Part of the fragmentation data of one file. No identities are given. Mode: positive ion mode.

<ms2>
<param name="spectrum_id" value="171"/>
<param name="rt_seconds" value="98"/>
<mz>184.100</mz>
<intensity>100</intensity>
</ms2>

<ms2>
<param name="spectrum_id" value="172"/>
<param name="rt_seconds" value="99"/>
<mz>627.500</mz>
<intensity>100</intensity>
</ms2>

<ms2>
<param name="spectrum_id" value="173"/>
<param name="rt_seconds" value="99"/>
<mz>605.600</mz>
<intensity>100</intensity>
</ms2>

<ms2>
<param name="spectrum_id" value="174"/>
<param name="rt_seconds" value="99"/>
<mz>184.100</mz>
<intensity>100</intensity>
</ms2>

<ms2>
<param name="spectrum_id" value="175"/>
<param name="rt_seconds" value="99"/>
<mz>627.500</mz>
<intensity>100</intensity>
</ms2>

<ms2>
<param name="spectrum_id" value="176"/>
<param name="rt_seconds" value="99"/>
<mz>605.600</mz>
<intensity>100</intensity>
</ms2>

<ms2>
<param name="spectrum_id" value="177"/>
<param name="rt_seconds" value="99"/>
<mz>184.100</mz>
<intensity>100</intensity>
</ms2>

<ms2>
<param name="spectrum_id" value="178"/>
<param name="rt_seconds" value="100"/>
<mz>627.500</mz>
<intensity>100</intensity>
</ms2>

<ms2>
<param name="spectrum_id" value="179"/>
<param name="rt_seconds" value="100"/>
<mz>605.600</mz>
<intensity>100</intensity>
</ms2>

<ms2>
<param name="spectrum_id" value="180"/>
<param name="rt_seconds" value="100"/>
<mz>184.100</mz>
<intensity>100</intensity>
</ms2>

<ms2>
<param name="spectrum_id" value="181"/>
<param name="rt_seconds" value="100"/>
<mz>627.500</mz>
<intensity>100</intensity>
</ms2>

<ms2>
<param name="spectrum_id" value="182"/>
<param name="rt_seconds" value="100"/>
<mz>605.600</mz>
<intensity>100</intensity>
</ms2>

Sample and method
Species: Mus musculus
Instrument: Agilent 6460 QQQ
Study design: Mouse liver metabolites were mixed with condensates of the MED1 low-complexity domain and phage lambda RNA. Input, aqueous and condensate phases were compared to quantify phospholipid enrichment using isotope-labelled standards. Subsets varied the timing of metabolite addition and the heat step.
Extract: no heat step
Method: standard dilution 1 in 20
Treatment: MED1 low-complexity domain with 150 nM RNA
Fraction: aqueous
Material: liver metabolite extract with MED1 condensates
Metabolite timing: added before incubation
Data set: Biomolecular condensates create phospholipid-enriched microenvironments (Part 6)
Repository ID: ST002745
